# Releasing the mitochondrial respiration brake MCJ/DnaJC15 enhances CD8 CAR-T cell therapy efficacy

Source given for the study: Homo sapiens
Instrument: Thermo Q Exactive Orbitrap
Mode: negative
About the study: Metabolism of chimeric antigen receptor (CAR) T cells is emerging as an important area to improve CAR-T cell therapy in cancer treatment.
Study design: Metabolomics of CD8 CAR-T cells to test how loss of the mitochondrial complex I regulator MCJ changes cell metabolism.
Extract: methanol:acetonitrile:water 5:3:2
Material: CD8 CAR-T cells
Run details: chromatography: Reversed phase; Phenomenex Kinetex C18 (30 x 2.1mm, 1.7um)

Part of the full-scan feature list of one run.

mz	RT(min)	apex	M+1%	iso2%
71.012	0.02	7.0e4	-	-
89.023	0.04	8.4e5	-	-
116.932	0.07	4.0e3	-	-
68.013	0.09	7.1e4	-	-
78.958	0.11	1.0e5	-	-
68.013	0.11	7.9e4	-	-
99.007	0.12	1.1e4	-	-
135.894	0.13	5.5e4	-	-
98.023	0.13	3.2e4	-	-
89.026	0.14	5.3e3	-	-
75.007	0.15	1.2e5	-	-
126.030	0.17	1.8e4	-	-
89.026	0.18	4.3e3	-	-
196.894	0.20	1.3e6	-	-
338.988	0.20	4.0e5	-	-
178.883	0.20	3.9e5	-	-
197.894	0.20	1.4e5	-	-
213.908	0.20	3.9e4	-	-
194.945	0.21	7.9e6	-	-
176.935	0.21	7.0e6	-	-
158.924	0.21	1.4e6	-	-
314.905	0.21	9.9e5	-	-
137.891	0.21	1.3e5	-	-
80.962	0.21	7.4e4	-	-
189.863	0.21	3.0e4	-	-
168.990	0.21	2.2e4	-	-
96.968	0.21	2.9e7	-	-
78.957	0.21	1.2e7	-	-
92.926	0.21	4.1e6	-	-
134.893	0.21	3.7e6	-	-
154.927	0.21	3.1e6	-	-
94.924	0.21	2.6e6	-	-
216.928	0.21	2.3e6	-	-
132.945	0.21	1.3e6	-	-
136.890	0.21	1.3e6	-	-
198.917	0.21	1.2e6	-	-
156.924	0.21	1.1e6	-	-
274.887	0.21	9.3e5	-	-
146.045	0.21	8.3e5	-	-
133.013	0.21	6.3e5	-	-
99.924	0.21	5.3e5	-	-
256.876	0.21	4.8e5	-	-
135.893	0.21	4.5e5	-	-
276.884	0.21	3.1e5	-	-
128.034	0.21	3.0e5	-	-
191.019	0.21	2.8e5	-	-
98.972	0.21	2.2e5	-	-
132.029	0.21	1.8e5	-	-
115.002	0.21	9.5e4	-	-
102.055	0.21	5.5e4	-	-
214.048	0.21	4.6e4	-	-
136.916	0.22	4.1e5	-	-
330.801	0.22	3.0e5	-	-
328.804	0.22	2.4e5	-	-
272.843	0.22	2.0e5	-	-
472.742	0.22	1.8e5	-	-
414.783	0.22	1.8e5	-	-
332.798	0.22	1.5e5	-	-
470.745	0.22	1.4e5	-	-
138.913	0.22	1.4e5	-	-
552.682	0.22	1.2e5	-	-
434.768	0.22	7.1e4	-	-
554.680	0.22	5.8e4	-	-
436.765	0.22	5.6e4	-	-
238.910	0.22	4.6e4	-	-
318.851	0.22	3.9e4	-	-
168.027	0.22	3.7e4	-	-
225.986	0.22	3.5e4	-	-
284.916	0.22	3.3e4	-	-
94.924	0.22	1.1e7	-	-
268.801	0.22	2.5e6	-	-
270.798	0.22	1.6e6	-	-
266.804	0.22	1.5e6	-	-
234.868	0.22	1.1e6	-	-
152.883	0.22	9.1e5	-	-
150.885	0.22	9.0e5	-	-
210.842	0.22	8.4e5	-	-
236.866	0.22	6.9e5	-	-
292.827	0.22	6.7e5	-	-
208.845	0.22	6.7e5	-	-
294.824	0.22	6.7e5	-	-
352.783	0.22	5.9e5	-	-
272.795	0.22	5.6e5	-	-
350.786	0.22	5.1e5	-	-
410.742	0.22	4.5e5	-	-
212.839	0.22	4.1e5	-	-
326.760	0.22	3.9e5	-	-
468.700	0.22	3.7e5	-	-
328.757	0.22	3.3e5	-	-
354.780	0.22	3.0e5	-	-
470.697	0.22	3.0e5	-	-
408.745	0.22	2.6e5	-	-
412.739	0.22	2.5e5	-	-
442.677	0.22	2.4e5	-	-
296.821	0.22	2.2e5	-	-
562.588	0.22	2.0e5	-	-
324.763	0.22	1.9e5	-	-
466.703	0.22	1.9e5	-	-
560.591	0.22	1.9e5	-	-
446.671	0.22	1.7e5	-	-
